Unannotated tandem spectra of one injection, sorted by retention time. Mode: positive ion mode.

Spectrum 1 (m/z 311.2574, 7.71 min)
107.9661 <8%>
119.0853 <6%>
136.9824 <6%>
137.0057 <6%>
155.1039 <12%>
158.9596 <7%>
163.0735 <7%>
181.1647 <7%>
191.9198 <7%>
207.0974 <8%>
213.0831 <7%>
216.0656 <6%>
230.8922 <10%>
239.1420 <8%>
268.0901 <7%>
273.1805 <7%>
275.2742 <7%>
304.7866 <7%>
309.1306 <16%>
309.2016 <16%>
309.2381 <17%>
311.2535 <100%>

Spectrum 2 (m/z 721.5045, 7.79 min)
107.0992 <11%>
149.1367 <12%>
158.9612 <11%>
223.0990 <13%>
226.9517 <41%>
258.1023 <11%>
260.1431 <12%>
265.9727 <12%>
285.1426 <11%>
288.9237 <14%>
319.1488 <12%>
362.9285 <14%>
375.2915 <12%>
447.9021 <18%>
570.0085 <13%>
573.2776 <12%>
655.3962 <11%>
672.8383 <11%>
718.3712 <11%>
718.6670 <13%>
719.4730 <13%>
721.5025 <100%>

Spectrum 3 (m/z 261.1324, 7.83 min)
107.9474 <5%>
125.0950 <6%>
139.0046 <5%>
162.9768 <4%>
171.0613 <7%>
180.9488 <5%>
188.1473 <5%>
190.9449 <5%>
200.7680 <5%>
219.0950 <9%>
221.1443 <6%>
224.1466 <6%>
232.1485 <5%>
233.0715 <6%>
237.1210 <5%>
241.1311 <4%>
258.2816 <5%>
259.0825 <8%>
259.1146 <15%>
259.1681 <5%>
259.2803 <14%>
261.1302 <100%>

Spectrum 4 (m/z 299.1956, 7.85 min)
158.9644 <9%>
163.1495 <11%>
177.1129 <9%>
177.1711 <10%>
178.9026 <9%>
187.1221 <9%>
187.1493 <8%>
190.9090 <10%>
211.0800 <9%>
214.9177 <18%>
220.2076 <9%>
221.1115 <10%>
223.0721 <9%>
232.8921 <8%>
251.2053 <8%>
256.1840 <11%>
256.2254 <13%>
271.0961 <9%>
285.1683 <9%>
294.1715 <9%>
297.1762 <10%>
299.1969 <100%>

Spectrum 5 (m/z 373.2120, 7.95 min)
154.9874 <5%>
198.7652 <5%>
201.8948 <7%>
237.0842 <6%>
274.0141 <5%>
293.2407 <5%>
317.1893 <7%>
329.2361 <6%>
370.2884 <6%>
371.1582 <6%>
373.2116 <100%>

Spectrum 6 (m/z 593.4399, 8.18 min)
148.9471 <6%>
200.9512 <5%>
320.1948 <5%>
325.1785 <6%>
327.8073 <5%>
407.1991 <8%>
410.2208 <5%>
411.1808 <6%>
427.4450 <6%>
442.7927 <6%>
450.2026 <6%>
455.0126 <6%>
463.1895 <5%>
465.2285 <6%>
474.9547 <5%>
475.3712 <7%>
486.1585 <7%>
491.2004 <6%>
522.2849 <5%>
565.2781 <4%>
590.4119 <6%>
593.4377 <100%>

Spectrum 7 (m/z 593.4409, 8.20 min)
117.1190 <1%>
145.1004 <1%>
149.1292 <1%>
223.8962 <1%>
257.1213 <1%>
288.9212 <1%>
311.2479 <1%>
333.7143 <1%>
337.2284 <1%>
381.2949 <1%>
454.9190 <1%>
467.3341 <1%>
470.0314 <1%>
471.3094 <1%>
483.3626 <1%>
489.1733 <1%>
493.2623 <1%>
517.4927 <1%>
549.2845 <2%>
562.8651 <1%>
576.4598 <1%>
593.4382 <100%>

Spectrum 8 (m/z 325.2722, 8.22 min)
94.0735 <7%>
120.9865 <7%>
142.0855 <6%>
152.1067 <7%>
177.1579 <6%>
179.1369 <6%>
181.8025 <7%>
214.1270 <7%>
232.2031 <8%>
272.9243 <7%>
280.9159 <7%>
281.0326 <7%>
281.0827 <7%>
284.1508 <7%>
285.2657 <13%>
285.3060 <7%>
286.1740 <6%>
286.3053 <11%>
299.7515 <8%>
306.2367 <8%>
323.1909 <9%>
325.2724 <100%>

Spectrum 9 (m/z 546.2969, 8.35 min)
221.0262 <4%>
224.0396 <5%>
242.1709 <5%>
250.1778 <8%>
278.1734 <100%>
279.1747 <16%>
280.1814 <10%>
292.1155 <5%>
398.2097 <4%>
412.2465 <18%>
413.2516 <10%>
428.2444 <5%>
446.2029 <14%>
447.2071 <20%>
448.2117 <12%>
449.2159 <5%>
481.2612 <5%>
482.4233 <5%>
507.1464 <4%>
510.3126 <5%>
531.2736 <5%>
546.2922 <21%>

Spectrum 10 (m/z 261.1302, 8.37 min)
96.0862 <4%>
97.0347 <6%>
99.9679 <3%>
113.0563 <4%>
127.0370 <3%>
151.0216 <3%>
151.1219 <4%>
153.0732 <4%>
178.9589 <5%>
180.9854 <3%>
204.8781 <3%>
210.0956 <3%>
218.9569 <4%>
221.1624 <5%>
231.1434 <4%>
242.1586 <3%>
255.2330 <4%>
259.0759 <4%>
259.1085 <4%>
259.2088 <3%>
259.2830 <10%>
261.1300 <100%>

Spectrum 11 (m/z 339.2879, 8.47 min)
95.0820 <10%>
109.1065 <5%>
111.1197 <4%>
143.0866 <4%>
177.1554 <4%>
203.0615 <4%>
213.0046 <4%>
219.0892 <5%>
229.1715 <5%>
251.1285 <4%>
257.1408 <5%>
259.9409 <4%>
261.2389 <5%>
267.2694 <5%>
285.2761 <7%>
299.1939 <5%>
313.1718 <4%>
321.1787 <5%>
324.2929 <5%>
337.1009 <5%>
337.3098 <5%>
339.2876 <100%>

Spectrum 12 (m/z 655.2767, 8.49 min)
131.0862 <9%>
143.0866 <9%>
151.0801 <11%>
226.9503 <9%>
315.3381 <9%>
336.2609 <10%>
338.2566 <8%>
339.2859 <100%>
340.2900 <52%>
341.2831 <16%>
342.2876 <10%>
409.1964 <11%>
436.8203 <8%>
449.4010 <9%>
454.8729 <12%>
493.8819 <9%>
506.2320 <9%>
569.3246 <8%>
571.2447 <8%>
577.2588 <9%>
653.3720 <9%>
655.2791 <10%>

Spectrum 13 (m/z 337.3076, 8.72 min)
111.1166 <5%>
137.1176 <8%>
167.1989 <5%>
209.0497 <5%>
210.2341 <6%>
211.2453 <6%>
217.1494 <6%>
241.2586 <6%>
258.2816 <6%>
259.8642 <7%>
276.2205 <7%>
283.1458 <7%>
285.7274 <6%>
294.2294 <8%>
295.1961 <11%>
296.1895 <7%>
297.3101 <12%>
298.3208 <5%>
313.1647 <5%>
313.2099 <9%>
335.1584 <5%>
337.3082 <100%>

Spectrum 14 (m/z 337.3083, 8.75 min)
111.1185 <6%>
127.1496 <4%>
136.0523 <4%>
144.1600 <4%>
167.1526 <3%>
171.1666 <3%>
249.2632 <4%>
253.2939 <3%>
276.2252 <4%>
285.2743 <3%>
288.2524 <4%>
294.2230 <7%>
295.1936 <12%>
296.7324 <3%>
297.3146 <9%>
299.0221 <3%>
312.3099 <4%>
313.2061 <5%>
317.2155 <5%>
335.1796 <6%>
335.2183 <3%>
337.3080 <100%>

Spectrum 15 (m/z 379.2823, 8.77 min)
152.9453 <2%>
177.1054 <2%>
179.0947 <2%>
199.0827 <2%>
289.2536 <2%>
295.1928 <5%>
313.2097 <3%>
314.2076 <2%>
314.8476 <3%>
327.1310 <2%>
329.0885 <2%>
337.3243 <2%>
339.2901 <2%>
341.6882 <2%>
345.3198 <2%>
349.2195 <2%>
354.9969 <2%>
361.3284 <2%>
376.2761 <2%>
377.1025 <2%>
377.2685 <2%>
379.2816 <100%>

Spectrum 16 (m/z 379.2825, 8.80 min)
149.1368 <2%>
156.1443 <2%>
175.0769 <2%>
175.9470 <2%>
223.1409 <2%>
226.9505 <2%>
234.2979 <2%>
279.0914 <2%>
301.2141 <2%>
306.2860 <2%>
313.1979 <3%>
332.2151 <3%>
335.7687 <2%>
339.2312 <2%>
351.0652 <2%>
361.1580 <2%>
361.3585 <3%>
376.2755 <2%>
376.7718 <2%>
377.2762 <2%>
377.7780 <2%>
379.2820 <100%>

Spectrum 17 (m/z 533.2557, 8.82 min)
119.0875 <2%>
195.9942 <1%>
257.2621 <1%>
443.2008 <2%>
463.2178 <1%>
470.2522 <2%>
473.2319 <2%>
485.1938 <2%>
486.2025 <2%>
487.2397 <2%>
493.5149 <2%>
500.2212 <4%>
501.2237 <3%>
502.2387 <2%>
505.2572 <4%>
515.2449 <13%>
516.2474 <5%>
517.2497 <2%>
518.2305 <3%>
529.3907 <2%>
531.3524 <2%>
533.2535 <100%>

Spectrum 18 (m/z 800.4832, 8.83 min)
114.8493 <4%>
220.9313 <4%>
237.1486 <4%>
251.1664 <4%>
339.1667 <12%>
364.2506 <9%>
365.2569 <3%>
417.3383 <4%>
418.8399 <3%>
441.3159 <3%>
459.2292 <11%>
460.2257 <6%>
476.0314 <4%>
477.2392 <4%>
511.3273 <5%>
613.3470 <9%>
614.4141 <3%>
706.4062 <4%>
744.9995 <4%>
757.5078 <4%>
787.2925 <3%>
800.4827 <100%>

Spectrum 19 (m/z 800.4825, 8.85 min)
226.9467 <6%>
251.1612 <3%>
339.1656 <2%>
339.2602 <2%>
340.1721 <3%>
364.2435 <6%>
365.2448 <2%>
396.8958 <2%>
415.1510 <2%>
431.2393 <2%>
459.2286 <8%>
498.8988 <2%>
522.6173 <2%>
528.8372 <2%>
538.3121 <2%>
555.2474 <4%>
598.8652 <2%>
613.3494 <3%>
685.8359 <2%>
798.3712 <2%>
798.9307 <2%>
800.4794 <100%>

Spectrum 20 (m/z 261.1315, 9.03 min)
125.9624 <6%>
131.0022 <6%>
144.1479 <5%>
162.0884 <4%>
162.9083 <5%>
173.0130 <6%>
180.9463 <5%>
185.1374 <8%>
199.1331 <6%>
217.1420 <5%>
217.2489 <5%>
219.8942 <6%>
220.1539 <6%>
227.1543 <6%>
235.8723 <5%>
238.1427 <6%>
258.2878 <5%>
259.0514 <6%>
259.1153 <7%>
259.1677 <5%>
259.2831 <12%>
261.1297 <100%>

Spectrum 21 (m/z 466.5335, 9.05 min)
101.0574 <6%>
133.0626 <6%>
158.9948 <7%>
194.9426 <6%>
214.2556 <7%>
226.9571 <6%>
229.8561 <6%>
239.0867 <6%>
252.8949 <7%>
338.2166 <7%>
367.2426 <6%>
381.3073 <7%>
390.2590 <6%>
419.4230 <6%>
437.7030 <6%>
448.3936 <6%>
463.2010 <6%>
463.2861 <12%>
463.7798 <17%>
464.2761 <7%>
464.3687 <10%>
466.5340 <100%>

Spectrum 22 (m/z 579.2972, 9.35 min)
159.1155 <3%>
217.1552 <3%>
226.9544 <4%>
306.8959 <6%>
347.1506 <3%>
374.9409 <3%>
449.2314 <3%>
460.2325 <5%>
461.2267 <4%>
476.2444 <3%>
477.2590 <4%>
494.2228 <3%>
495.2764 <3%>
523.2995 <5%>
533.2520 <7%>
534.2606 <4%>
561.2839 <17%>
562.2858 <6%>
576.0451 <3%>
576.4256 <5%>
577.2767 <3%>
579.2978 <100%>

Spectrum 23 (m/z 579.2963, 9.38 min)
179.1104 <4%>
225.1727 <4%>
226.9592 <8%>
235.1307 <4%>
237.1423 <4%>
288.9315 <4%>
311.3023 <5%>
320.8576 <4%>
353.3107 <4%>
362.9184 <4%>
385.2428 <5%>
414.2861 <4%>
417.8383 <4%>
463.2003 <6%>
475.1934 <4%>
491.3505 <4%>
547.7592 <4%>
561.2798 <10%>
562.2864 <4%>
563.2809 <5%>
577.4009 <4%>
579.2968 <100%>

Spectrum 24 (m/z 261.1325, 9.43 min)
104.0927 <4%>
119.0937 <4%>
129.9877 <3%>
133.0668 <4%>
144.0331 <3%>
171.0784 <5%>
173.1070 <5%>
180.8029 <5%>
183.1440 <4%>
188.9861 <4%>
199.0961 <4%>
200.0999 <4%>
208.1437 <3%>
219.0946 <4%>
220.1034 <4%>
237.1022 <4%>
241.1586 <5%>
259.0829 <7%>
259.1140 <6%>
259.1517 <4%>
259.2837 <8%>
261.1312 <100%>

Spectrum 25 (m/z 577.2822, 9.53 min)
120.0798 <11%>
200.0607 <11%>
213.1410 <10%>
307.1466 <9%>
335.9507 <11%>
361.2748 <10%>
382.9915 <12%>
421.2435 <20%>
423.2052 <10%>
449.2485 <18%>
461.2031 <10%>
475.2176 <14%>
521.2497 <21%>
521.2905 <12%>
522.2630 <12%>
533.2580 <13%>
540.8455 <10%>
549.2810 <23%>
550.2860 <13%>
551.2896 <14%>
573.6492 <9%>
577.2780 <100%>

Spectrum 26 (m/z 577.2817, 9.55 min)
135.0395 <7%>
173.1308 <6%>
226.9713 <7%>
415.2428 <7%>
422.2314 <6%>
427.7580 <8%>
433.2011 <12%>
439.1526 <10%>
444.8835 <7%>
447.2097 <8%>
449.2189 <8%>
461.2073 <10%>
462.2323 <6%>
475.2177 <11%>
478.5096 <7%>
493.2610 <10%>
503.2382 <6%>
549.2419 <9%>
549.2837 <21%>
561.2844 <26%>
562.2834 <6%>
577.2800 <100%>

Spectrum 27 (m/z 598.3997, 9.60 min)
158.9660 <7%>
200.9484 <6%>
216.1443 <6%>
219.1745 <7%>
226.9504 <14%>
235.1312 <6%>
263.2014 <6%>
330.1212 <7%>
362.9297 <14%>
449.8902 <6%>
463.9030 <7%>
507.3114 <6%>
521.3484 <6%>
556.8751 <7%>
583.4193 <6%>
587.4202 <9%>
595.3801 <25%>
595.8477 <6%>
595.9238 <11%>
596.3792 <23%>
596.6315 <7%>
598.3973 <100%>

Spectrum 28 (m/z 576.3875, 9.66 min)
133.9801 <8%>
175.1322 <7%>
177.1118 <8%>
188.1038 <9%>
210.1243 <12%>
217.9272 <9%>
226.9544 <16%>
235.1302 <7%>
253.1386 <8%>
371.1715 <9%>
433.1963 <9%>
440.2381 <7%>
442.8550 <7%>
529.3687 <7%>
565.8825 <9%>
573.3248 <10%>
573.8983 <11%>
574.3078 <8%>
574.3441 <7%>
574.3867 <11%>
574.4172 <8%>
576.3851 <100%>

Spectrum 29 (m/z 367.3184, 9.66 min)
95.0860 <9%>
159.1579 <8%>
233.1142 <7%>
243.0047 <7%>
252.8758 <7%>
266.1580 <11%>
318.1077 <7%>
321.1325 <11%>
329.1280 <11%>
342.1037 <11%>
350.2428 <8%>
365.3081 <6%>
367.3177 <100%>

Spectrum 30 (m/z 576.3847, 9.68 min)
158.9596 <7%>
207.1690 <7%>
209.0410 <8%>
226.9534 <8%>
235.1328 <6%>
239.1481 <6%>
287.7321 <7%>
336.9330 <6%>
341.3311 <7%>
364.7485 <8%>
377.2104 <7%>
422.8331 <7%>
442.8750 <14%>
507.1461 <8%>
507.7918 <8%>
549.2700 <7%>
565.4072 <9%>
569.7144 <8%>
573.3862 <9%>
573.8903 <7%>
574.4102 <10%>
576.3846 <100%>

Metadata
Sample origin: Cyanobacteria
MS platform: maXis
Preparation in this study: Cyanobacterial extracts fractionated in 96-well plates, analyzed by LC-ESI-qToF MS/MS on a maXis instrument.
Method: LC-ESI-qToF MS/MS, maXis
Dataset: Cyanobacteria
MassIVE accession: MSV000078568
